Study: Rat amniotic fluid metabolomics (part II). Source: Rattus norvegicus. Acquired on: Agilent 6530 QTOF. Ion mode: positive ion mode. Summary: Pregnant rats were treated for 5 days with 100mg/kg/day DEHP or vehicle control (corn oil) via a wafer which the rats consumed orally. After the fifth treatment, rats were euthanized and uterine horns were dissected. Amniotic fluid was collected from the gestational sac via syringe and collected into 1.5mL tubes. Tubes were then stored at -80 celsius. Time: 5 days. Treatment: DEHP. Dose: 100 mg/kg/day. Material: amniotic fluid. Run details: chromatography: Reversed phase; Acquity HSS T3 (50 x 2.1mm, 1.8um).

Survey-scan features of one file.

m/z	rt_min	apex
144.985	13.56	2.5e3
249.113	13.63	1.9e3
141.555	13.74	2.0e3
185.118	13.75	4.9e3
136.042	13.76	2.2e3
170.991	13.76	2.0e3
186.993	13.77	2.5e3
222.960	13.80	2.5e3
149.004	13.83	2.4e3
144.983	13.84	2.4e3
261.112	13.92	1.9e3
347.161	13.97	6.5e3
369.146	13.97	1.9e3
184.991	13.98	6.1e3
136.041	13.98	1.9e3
143.996	14.04	5.9e3
315.134	14.04	3.4e3
151.037	14.04	2.1e3
136.044	14.04	2.0e3
173.977	14.06	1.9e3
168.016	14.07	2.0e3
140.992	14.09	2.7e3
129.026	14.10	2.0e3
186.990	14.14	2.9e3
155.108	14.16	3.8e3
170.990	14.16	2.4e3
140.565	14.17	2.2e3
187.133	14.18	3.1e3
145.956	14.19	2.9e3
345.206	14.23	6.8e3
367.192	14.24	3.0e3
136.040	14.25	2.2e3
140.992	14.25	2.2e3
144.985	14.30	2.5e3
129.027	14.32	2.0e3
139.968	14.40	2.5e3
213.146	14.41	7.5e3
222.961	14.41	2.2e3
200.025	14.44	2.4e3
140.988	14.45	2.9e3
315.131	14.46	3.2e3
214.918	14.48	2.1e3
173.976	14.48	1.9e3
237.163	14.51	4.4e3
254.173	14.51	2.0e3
129.028	14.52	2.2e3
208.076	14.53	6.2e3
140.963	14.53	1.9e3
461.149	14.54	6.7e3
209.118	14.54	5.3e3
377.196	14.54	4.4e3
187.567	14.54	2.2e3
158.044	14.54	2.2e3
178.562	14.55	4.1e3
140.989	14.59	2.4e3
170.989	14.60	1.9e3
275.117	14.62	2.8e3
99.971	14.62	2.6e3
143.032	14.63	2.7e3
191.164	14.64	5.3e3
115.112	14.64	3.5e3
59.050	14.65	3.5e3
227.165	14.65	2.0e3
168.985	14.68	3.8e3
216.196	14.70	1.0e4
315.121	14.70	5.6e3
129.024	14.74	2.0e3
170.988	14.75	1.9e3
136.041	14.78	2.1e3
140.993	14.79	2.8e3
222.960	14.83	2.5e3
156.991	14.85	2.0e3
277.143	14.88	4.0e3
729.644	14.88	3.1e3
186.989	14.88	3.0e3
729.395	14.89	1.9e3
232.138	14.89	1.9e3
324.226	14.90	2.7e3
265.142	14.95	2.2e3
265.145	14.97	2.7e3
249.114	14.98	2.2e3
177.056	15.01	3.4e3
140.988	15.01	2.8e3
139.967	15.04	2.9e3
347.185	15.07	3.1e3
297.170	15.07	2.2e3
297.167	15.08	2.3e3
151.036	15.09	2.4e3
129.027	15.10	2.2e3
307.087	15.11	3.5e3
302.107	15.11	3.2e3
261.082	15.11	2.9e3
205.016	15.11	2.9e3
57.071	15.11	2.5e3
151.557	15.12	3.4e3
261.086	15.12	2.1e3
186.989	15.17	3.2e3
233.116	15.17	2.6e3
173.976	15.20	2.3e3
360.114	15.20	2.5e3
